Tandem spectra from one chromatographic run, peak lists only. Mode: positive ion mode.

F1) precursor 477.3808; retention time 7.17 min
{[471.8250,177] [471.3262,325] [470.8571,68] [469.8418,248] [469.3465,480] [468.8456,999] [460.8332,101] [460.3383,85] [426.3395,112] [373.2093,71] [370.7311,123] [362.7180,74] [362.2259,104] [348.7208,79] [328.2684,68] [287.1859,71] [254.1393,98] [133.0848,96]}

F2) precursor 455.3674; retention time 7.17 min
{[449.8111,258] [449.3112,676] [449.2637,51] [447.8294,71] [447.3332,516] [446.8317,999] [439.3459,65] [436.3562,67] [351.1999,138] [348.7233,64] [340.2076,80] [325.2884,85] [285.2801,71] [177.1122,101] [162.9852,48] [155.0830,48] [133.0849,118] [131.0676,60]}

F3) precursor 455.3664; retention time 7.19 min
{[450.3225,112] [449.8132,285] [449.3098,285] [447.8325,158] [447.3314,459] [446.8320,999] [439.3598,99] [438.3262,121] [437.3465,87] [418.3402,140] [417.3332,230] [351.1994,99] [340.2070,152] [328.2613,112] [303.2258,81] [221.1376,90] [210.1156,84] [133.0873,109]}

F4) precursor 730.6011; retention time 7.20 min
{[728.8478,371] [728.6545,451] [713.5423,371] [711.5401,483] [699.4626,371] [688.2607,371] [508.3984,435] [467.3657,597] [351.2613,371] [337.0984,483] [297.2935,403] [296.3108,371] [228.1470,387] [219.1063,387] [181.0869,371] [173.1518,999] [117.0887,371] [107.0847,403]}

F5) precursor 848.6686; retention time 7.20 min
{[845.5209,160] [843.5185,139] [833.6235,187] [832.5947,299] [831.6033,999] [810.0150,134] [807.9944,150] [713.4609,166] [441.2577,166] [329.3030,272] [311.2901,187] [307.1680,134] [285.2777,171] [238.2014,139] [193.1054,139] [177.1149,230] [177.0898,198] [133.0874,310]}

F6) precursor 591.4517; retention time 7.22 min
{[589.4239,21] [430.3767,30] [429.3719,203] [413.3662,55] [412.3642,328] [411.3618,999] [400.2514,28] [304.2609,26] [239.1819,23] [159.1183,30] [157.1000,35] [135.1167,23] [123.1188,35] [107.0472,25] [95.0857,22]}

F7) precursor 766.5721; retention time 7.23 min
{[763.5826,250] [763.5212,96] [762.5820,999] [755.4625,96] [746.5671,130] [745.5654,130] [563.6717,120] [485.3503,134] [485.2933,101] [439.2652,106] [382.2510,101] [311.2945,101] [255.0402,101] [244.1758,96] [210.1156,91] [135.1213,130] [125.0550,96] [102.0833,120]}

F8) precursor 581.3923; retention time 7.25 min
{[579.4163,731] [573.3851,658] [571.9293,658] [571.8817,536] [558.0829,560] [401.2881,487] [383.2702,585] [371.2320,658] [338.2053,560] [335.0864,585] [304.2584,999] [300.3074,487] [294.2060,487] [293.1873,487] [265.1592,487] [181.0821,487] [161.0650,560] [133.0884,877]}

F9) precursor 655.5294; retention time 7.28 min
{[653.4497,239] [652.9271,174] [567.4526,179] [460.2778,347] [459.2790,337] [371.2320,157] [365.1370,185] [337.1032,168] [329.3009,803] [291.2278,185] [285.2796,369] [265.1689,168] [221.1381,201] [178.1202,168] [177.1124,999] [161.1187,206] [133.0866,825] [117.0951,266]}

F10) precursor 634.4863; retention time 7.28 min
{[632.4995,733] [631.5119,866] [622.5013,733] [518.9558,899] [461.7556,700] [437.2259,999] [391.1941,766] [364.2152,799] [322.1947,733] [308.2072,733] [272.2081,766] [252.1244,766] [239.0306,966] [233.7881,733] [195.1191,866] [193.0915,766] [182.2016,733] [144.0724,866]}

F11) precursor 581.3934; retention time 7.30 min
{[568.4514,206] [567.4471,999] [390.9290,34] [373.3322,36] [371.2235,102] [335.2646,36] [329.3059,102] [306.1512,36] [296.2864,53] [285.7188,34] [285.2804,106] [241.2463,75] [187.1267,34] [177.1121,50] [136.1007,34] [133.0853,53] [117.0919,49] [97.1017,34]}

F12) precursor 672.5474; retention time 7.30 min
{[668.3361,238] [656.5054,348] [655.4930,999] [641.4532,229] [637.4239,220] [580.2609,211] [459.2791,220] [418.8852,266] [285.2738,266] [283.2621,339] [275.8447,229] [267.0337,229] [253.1197,211] [249.1719,266] [223.1400,220] [221.1423,312] [205.1424,385] [178.1240,229]}

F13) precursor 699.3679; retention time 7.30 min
{[579.2999,21] [578.3035,44] [577.2968,162] [506.2447,27] [505.2445,60] [379.2014,28] [378.1974,218] [377.1958,563] [310.3150,33] [178.0939,131] [177.0914,999] [123.0429,31] [111.0447,52] [106.0376,46] [105.0336,286]}

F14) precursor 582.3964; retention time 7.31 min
{[569.4532,35] [568.4472,432] [567.4462,999] [523.4184,64] [372.2313,50] [371.2289,195] [330.3030,36] [329.3056,120] [327.1939,53] [309.1885,38] [286.2780,44] [285.2791,127] [265.1682,65] [241.2497,32] [221.1385,102] [177.1129,160] [133.0857,95] [117.0916,36]}

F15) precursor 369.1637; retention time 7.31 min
{[367.1445,550] [362.1010,599] [351.2649,574] [324.3245,525] [319.2857,574] [318.9873,649] [286.0079,500] [263.0590,525] [239.0582,574] [238.1308,500] [187.1485,649] [177.0920,999] [161.0013,500] [159.0346,599] [133.1068,525] [109.1000,675] [105.0307,999] [97.0684,525]}

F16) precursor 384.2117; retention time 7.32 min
{[381.3727,300] [368.3874,328] [272.0690,999] [268.2665,271] [253.0976,442] [252.0857,414] [251.1120,314] [242.1483,285] [233.0759,357] [225.2225,271] [207.0891,343] [205.0819,300] [184.1254,285] [177.0827,328] [159.9725,385] [150.9782,285] [150.1610,285] [120.0690,500]}

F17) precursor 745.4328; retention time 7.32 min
{[562.2849,55] [483.2327,31] [403.2260,27] [402.2026,54] [401.2204,29] [386.3929,32] [386.1971,53] [385.1956,322] [384.1939,999] [363.2173,28] [251.0898,66] [250.0846,69] [234.0800,37] [233.0804,30] [232.0756,86] [227.1981,34] [204.0878,32] [177.0846,48]}

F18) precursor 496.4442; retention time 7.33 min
{[481.4061,83] [480.3985,310] [479.3946,999] [418.2417,37] [330.3091,37] [329.3084,102] [286.2880,56] [285.2780,79] [283.1754,269] [265.1628,87] [241.2494,67] [239.1464,60] [221.1381,74] [218.0657,34] [197.2241,85] [177.1138,94] [161.1191,34] [133.0856,182]}

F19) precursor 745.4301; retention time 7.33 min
{[565.5096,49] [528.2501,49] [402.2018,79] [391.2004,43] [386.1989,54] [385.1963,446] [384.1927,999] [315.2252,65] [311.2920,84] [308.8672,56] [289.2054,61] [272.0647,41] [252.0975,68] [251.0870,50] [250.0840,74] [232.0780,65] [177.0907,61] [138.0490,45]}

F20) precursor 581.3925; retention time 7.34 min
{[579.3292,205] [567.4474,999] [484.3666,213] [479.3969,205] [475.3329,191] [371.2347,205] [343.2757,227] [335.0943,248] [329.3051,205] [286.2814,248] [221.1390,283] [207.0662,198] [177.1177,198] [140.8971,177] [133.0850,283] [117.0934,177] [105.0344,227] [102.0673,177]}

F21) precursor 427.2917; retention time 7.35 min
{[411.1709,106] [394.8106,75] [384.1918,141] [348.3212,172] [347.3136,999] [334.1735,75] [285.2781,132] [240.2370,69] [225.1866,63] [211.1283,86] [157.1223,66] [152.0986,224] [151.0960,565] [133.0860,238] [130.0803,83] [128.1533,66] [125.1284,69] [97.0644,66]}

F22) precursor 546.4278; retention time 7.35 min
{[509.9864,648] [500.3344,675] [495.2820,621] [469.2192,621] [400.2174,540] [383.2506,567] [345.8937,675] [309.2936,540] [288.1942,594] [283.2670,999] [271.1900,621] [269.2410,675] [236.1743,702] [157.1024,513] [149.0982,513] [129.0981,675] [114.9772,594] [107.0888,783]}

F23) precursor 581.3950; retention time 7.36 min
{[567.4525,836] [538.4107,488] [483.3626,650] [449.2637,488] [367.1960,581] [291.2364,511] [287.1724,488] [283.1570,488] [250.1772,604] [245.2052,558] [233.1744,883] [201.1103,511] [199.1218,999] [199.0966,534] [175.1318,558] [141.1119,488] [121.1004,558] [103.0418,488]}

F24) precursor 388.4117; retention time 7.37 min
{[386.3056,281] [368.3835,239] [353.2612,281] [296.3346,380] [261.0892,309] [251.0455,577] [195.1235,816] [169.1001,267] [149.0229,999] [139.1092,352] [134.1018,267] [133.0868,324] [117.0737,295] [113.1315,267] [109.1016,338] [106.0462,309] [91.0631,267]}

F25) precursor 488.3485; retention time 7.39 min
{[471.3466,57] [468.3723,67] [452.3197,57] [416.2119,52] [409.3733,95] [408.3755,119] [392.3479,207] [391.3419,999] [369.3400,55] [352.3201,57] [313.2818,97] [293.2382,57] [221.1296,62] [195.1225,157] [147.1189,50] [142.9980,48] [133.0873,93] [105.0392,55]}

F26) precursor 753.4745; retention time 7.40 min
{[750.4856,375] [729.4056,406] [481.2766,406] [454.3516,468] [366.1299,484] [365.1353,999] [347.3173,624] [344.2169,390] [336.1643,359] [325.2602,375] [291.1888,390] [274.1764,468] [255.1608,359] [251.0466,718] [199.1279,375] [147.0611,359] [129.0506,359] [105.0678,359]}

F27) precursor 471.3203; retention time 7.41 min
{[453.3393,85] [427.2053,98] [425.2119,75] [409.1930,121] [392.3448,321] [391.3426,999] [391.1815,183] [388.1978,79] [352.9958,72] [329.2993,79] [283.2591,72] [269.1887,75] [217.1271,72] [195.1223,350] [189.1009,88] [177.1086,170] [175.0119,82] [112.0751,79]}

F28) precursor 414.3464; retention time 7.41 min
{[412.3738,272] [395.3729,261] [394.3549,227] [361.3106,227] [300.2831,307] [296.2658,386] [295.2624,261] [291.0362,227] [274.0338,238] [273.0271,999] [233.1197,238] [203.1397,216] [191.1734,238] [187.1470,227] [165.0603,238] [131.0731,284] [125.1306,227] [115.0539,238]}

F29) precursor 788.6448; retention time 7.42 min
{[786.4902,453] [773.5857,515] [771.5657,999] [724.9504,375] [450.2713,359] [435.3901,359] [400.4138,453] [397.2038,390] [382.2043,422] [311.2867,593] [289.2350,484] [231.1970,718] [173.1550,687] [165.0629,390] [157.0799,390] [117.0904,718] [115.1093,468] [112.0856,375]}

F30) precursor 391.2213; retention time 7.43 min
{[389.3958,136] [388.3923,138] [363.1952,27] [313.1658,30] [295.2597,115] [253.0472,34] [252.0493,309] [251.1624,28] [251.0477,999] [233.0330,36] [195.1207,47] [177.0192,27] [167.0356,62] [152.0632,96] [149.0234,50] [148.1239,28] [133.0878,60] [128.9964,29]}

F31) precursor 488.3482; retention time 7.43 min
{[452.7005,64] [445.1708,92] [408.3661,128] [399.2157,64] [393.3546,136] [392.3437,258] [391.3394,999] [373.2132,69] [329.1962,108] [239.1351,64] [224.0782,92] [213.1205,67] [196.1229,72] [195.1257,153] [175.0277,61] [153.0225,64] [133.0857,64] [122.1045,61]}

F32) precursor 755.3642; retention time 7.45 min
{[752.5102,70] [737.4971,79] [688.9074,61] [541.7234,61] [505.4885,67] [427.2463,73] [381.7225,73] [379.1012,67] [366.1360,210] [365.1350,999] [322.2982,58] [302.9661,58] [283.2609,149] [262.1537,58] [212.1233,58] [157.1298,58] [112.0730,61] [99.0964,58]}

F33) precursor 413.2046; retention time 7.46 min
{[411.3426,159] [393.3517,242] [387.2076,76] [337.3101,79] [301.2246,79] [295.2602,121] [291.0412,170] [274.1765,87] [274.0263,144] [273.0299,999] [217.1946,83] [188.0062,79] [173.0920,76] [161.1250,91] [121.1048,91] [109.0710,83] [105.0667,79] [99.1162,72]}

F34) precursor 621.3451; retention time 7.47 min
{[619.4116,622] [604.4101,393] [399.1829,491] [378.1999,377] [320.7261,459] [311.2886,590] [309.2766,671] [247.1586,377] [233.0747,442] [221.1356,540] [214.1144,409] [213.1090,409] [183.1007,360] [177.0918,835] [151.0516,360] [123.0430,426] [111.0441,933] [105.0349,999]}

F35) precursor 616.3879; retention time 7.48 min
{[613.4224,76] [599.3376,223] [590.1253,55] [477.2947,71] [405.2375,76] [378.1993,230] [377.1951,999] [312.2880,60] [311.2953,58] [273.1663,55] [243.1301,55] [235.1672,53] [193.1136,55] [177.0914,301] [163.0817,55] [122.9893,53] [111.0464,51] [105.0322,101]}

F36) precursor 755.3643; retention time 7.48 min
{[687.4890,70] [507.2111,70] [455.2804,74] [405.3568,74] [404.3567,67] [367.1427,112] [366.1378,535] [365.1357,999] [283.2627,96] [245.0777,67] [243.0929,77] [197.1098,67] [175.1356,77] [163.0817,67] [135.1191,67] [121.1048,67] [117.0931,80] [94.0733,74]}

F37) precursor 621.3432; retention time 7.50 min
{[618.2954,552] [617.7891,791] [549.2853,288] [548.2850,495] [500.7488,472] [500.2561,416] [418.1856,360] [397.2280,224] [378.1983,527] [309.2831,232] [233.0780,376] [201.1118,424] [188.1043,232] [178.0987,240] [177.1161,288] [177.0912,999] [111.0419,272] [105.0332,823]}

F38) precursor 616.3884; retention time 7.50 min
{[601.3232,102] [599.3359,134] [540.4492,75] [512.2590,127] [401.2166,80] [379.1967,77] [378.2009,77] [377.1970,999] [273.1731,114] [257.0664,93] [255.1640,75] [201.1117,221] [178.0931,102] [177.0904,760] [129.0560,155] [123.0435,139] [111.0434,232] [105.0329,264]}

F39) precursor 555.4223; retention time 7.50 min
{[553.2669,414] [552.3751,184] [549.8554,138] [549.3600,224] [547.3820,345] [546.8898,310] [473.3322,190] [351.1791,144] [312.2798,178] [310.2856,333] [309.2783,999] [240.2370,144] [205.0996,149] [173.9641,155] [165.0838,161] [155.1058,132] [133.0886,132] [124.0809,155]}

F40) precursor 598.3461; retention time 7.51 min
{[595.3823,161] [429.2404,145] [428.2405,149] [402.2226,212] [401.2150,348] [378.2060,221] [377.1949,465] [328.6926,193] [328.1930,193] [273.1702,307] [256.1558,139] [255.1563,152] [201.1112,607] [178.0929,202] [177.0904,999] [111.0430,231] [105.0323,297] [101.0614,145]}

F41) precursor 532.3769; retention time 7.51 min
{[529.3452,96] [527.3638,90] [453.3925,186] [452.3947,599] [436.3709,420] [435.3696,999] [415.7619,83] [310.2785,190] [309.2771,734] [300.2039,90] [269.2018,90] [239.1512,145] [221.1474,86] [149.0933,90] [147.0780,79] [142.1201,79] [141.1138,276] [133.0838,79]}

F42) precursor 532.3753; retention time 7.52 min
{[524.8739,58] [457.3503,51] [453.3952,197] [452.3970,302] [437.3798,100] [436.3683,242] [435.3677,999] [395.2229,62] [311.2826,60] [310.2851,134] [309.2787,630] [275.1524,55] [265.2510,53] [239.1502,96] [210.1127,74] [177.1108,60] [141.1143,233] [133.0864,57]}

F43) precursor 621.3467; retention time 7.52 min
{[619.3020,277] [618.4316,260] [604.4979,210] [513.2646,202] [448.0971,202] [417.1804,378] [411.3639,260] [377.1971,235] [339.2993,218] [273.1699,252] [241.1901,227] [233.0802,210] [177.0910,663] [133.0907,202] [123.0476,202] [111.0470,235] [105.0331,999] [104.9679,227]}

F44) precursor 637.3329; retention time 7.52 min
{[635.4851,241] [581.2390,638] [393.0848,518] [349.1887,278] [346.3006,231] [337.0226,999] [232.1433,231] [227.0439,500] [226.0855,204] [222.0441,204] [215.1320,204] [211.2063,204] [177.1110,333] [161.1331,222] [151.0139,296] [147.1163,490] [147.0804,222] [133.0998,231]}

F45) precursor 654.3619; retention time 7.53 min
{[650.7518,69] [639.3107,99] [638.3078,503] [637.3037,999] [581.2372,163] [483.0797,69] [469.1220,84] [429.0579,69] [393.0898,142] [338.0253,109] [337.1005,64] [337.0240,455] [265.1726,64] [261.1100,74] [189.1720,64] [163.0131,107] [147.1146,224] [109.1021,58]}

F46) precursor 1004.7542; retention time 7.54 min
{[987.6832,101] [637.3178,97] [610.3585,105] [603.3231,93] [594.3056,97] [575.2768,93] [559.2881,93] [518.4216,97] [515.2351,101] [466.2310,93] [443.2378,93] [365.1385,194] [310.3120,114] [310.2832,147] [309.2779,999] [309.2028,93] [193.0419,93] [133.0884,88]}

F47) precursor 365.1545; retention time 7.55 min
{[363.2611,548] [326.2077,645] [243.1084,645] [167.1128,999] [135.0821,773]}

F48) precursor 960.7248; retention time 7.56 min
{[943.6511,91] [560.2814,80] [559.2885,83] [380.3566,56] [359.9970,56] [312.1535,56] [310.2812,194] [309.2789,999] [309.1993,69] [269.0193,61] [211.0591,67] [195.0981,64] [135.1145,72] [133.0857,69] [121.1035,72] [117.0910,64] [97.1037,61] [95.0846,72]}

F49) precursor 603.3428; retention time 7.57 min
{[601.3976,384] [584.4733,476] [529.7131,353] [524.4493,999] [523.4165,538] [523.3572,522] [499.3653,507] [484.3669,430] [483.3597,430] [470.3524,384] [455.3303,568] [411.3006,430] [399.7243,369] [301.2176,400] [265.0959,522] [239.0845,492] [117.0901,630] [107.0086,353]}

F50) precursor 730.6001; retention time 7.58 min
{[726.0375,406] [715.5329,491] [714.5372,643] [713.5350,830] [695.4738,474] [679.4612,406] [647.5554,440] [510.8622,440] [450.3810,440] [414.2147,406] [410.2427,440] [409.2366,423] [338.1011,525] [337.1037,999] [291.1990,406] [267.1734,440] [227.1260,660] [133.0861,762]}

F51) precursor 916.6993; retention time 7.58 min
{[789.9915,536] [677.9783,412] [675.9828,113] [657.9631,182] [565.9604,354] [453.9515,306] [433.9428,129] [431.9479,126] [341.9375,144] [321.9312,292] [319.9299,113] [310.2848,104] [309.2786,999] [299.9302,106] [250.9131,113] [238.9578,113] [236.9600,151] [175.9885,166]}

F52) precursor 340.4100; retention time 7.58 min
{[338.1037,999] [321.3066,229] [275.2077,241] [213.1902,337] [189.1665,265] [182.1639,241] [163.0764,806] [159.0321,253] [151.9545,229] [151.1493,229] [135.1190,313] [105.0346,409]}

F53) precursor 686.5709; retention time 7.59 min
{[681.4861,441] [680.9757,323] [671.5266,212] [670.5216,503] [669.5180,999] [611.1837,197] [590.4269,441] [589.4244,441] [459.2939,252] [377.1933,244] [313.3065,275] [287.1791,189] [265.1624,220] [221.1373,346] [177.1130,354] [133.0875,260] [115.0753,197] [99.0410,205]}

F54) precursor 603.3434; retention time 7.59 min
{[524.4482,876] [523.4152,856] [523.3568,673] [483.3630,591] [437.3047,489] [391.2868,448] [347.2595,611] [327.2043,632] [254.1266,448] [239.0960,815] [227.1061,591] [186.1244,530] [157.9883,428] [149.0545,428] [143.0884,530] [142.9377,999] [138.0910,550] [117.9315,448]}

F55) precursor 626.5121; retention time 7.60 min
{[624.3781,51] [611.4825,47] [609.4556,111] [547.4105,79] [546.4056,482] [545.4029,999] [543.9468,45] [501.3763,70] [395.3638,43] [284.2646,94] [283.2635,342] [265.1627,45] [261.8254,47] [254.1488,43] [221.1428,73] [205.1310,47] [198.2279,47] [139.0388,41]}

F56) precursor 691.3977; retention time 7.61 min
{[689.4852,156] [688.4417,120] [681.4932,94] [670.5071,143] [591.4343,124] [590.4349,137] [589.4285,189] [572.4260,124] [571.4174,999] [527.3893,94] [353.2614,101] [347.2475,94] [309.1200,140] [287.1418,117] [283.1136,133] [265.1001,166] [239.0861,101] [133.0816,156]}

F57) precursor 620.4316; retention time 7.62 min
{[617.4503,47] [545.8267,32] [545.4012,372] [542.4484,91] [541.4526,355] [540.4464,999] [525.4246,54] [524.4212,131] [523.4231,268] [443.3710,36] [353.2090,32] [320.2670,40] [285.2486,33] [255.1546,43] [227.2051,32] [200.1500,32] [177.1119,52] [111.0525,32]}

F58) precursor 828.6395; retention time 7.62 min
{[813.5879,55] [812.5735,46] [811.5806,177] [691.3677,40] [329.2418,46] [311.2941,42] [310.2819,190] [309.2796,999] [291.2806,42] [289.2377,40] [279.2132,42] [241.1779,46] [239.1567,42] [232.2052,42] [209.2232,40] [173.1481,70] [133.0851,57] [95.0865,44]}

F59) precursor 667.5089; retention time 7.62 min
{[665.4379,42] [665.3163,117] [664.4431,62] [664.3117,68] [659.4723,34] [651.6207,52] [591.4308,76] [590.4325,255] [589.4292,999] [586.4765,53] [585.4752,216] [584.4711,303] [568.4519,52] [567.4437,47] [546.4044,53] [545.4053,120] [283.2650,37] [133.0863,55]}

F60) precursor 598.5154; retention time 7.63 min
{[596.3911,124] [595.3828,181] [583.4675,113] [582.4684,275] [581.4599,999] [551.0042,113] [548.3494,106] [480.8017,170] [438.2243,94] [371.2299,140] [343.3148,143] [301.2114,234] [299.2945,128] [274.1371,106] [239.2353,132] [185.0818,143] [177.1097,241] [133.0847,230]}

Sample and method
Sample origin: Homo sapiens
Acquired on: maXis
Material: skin swab
Project: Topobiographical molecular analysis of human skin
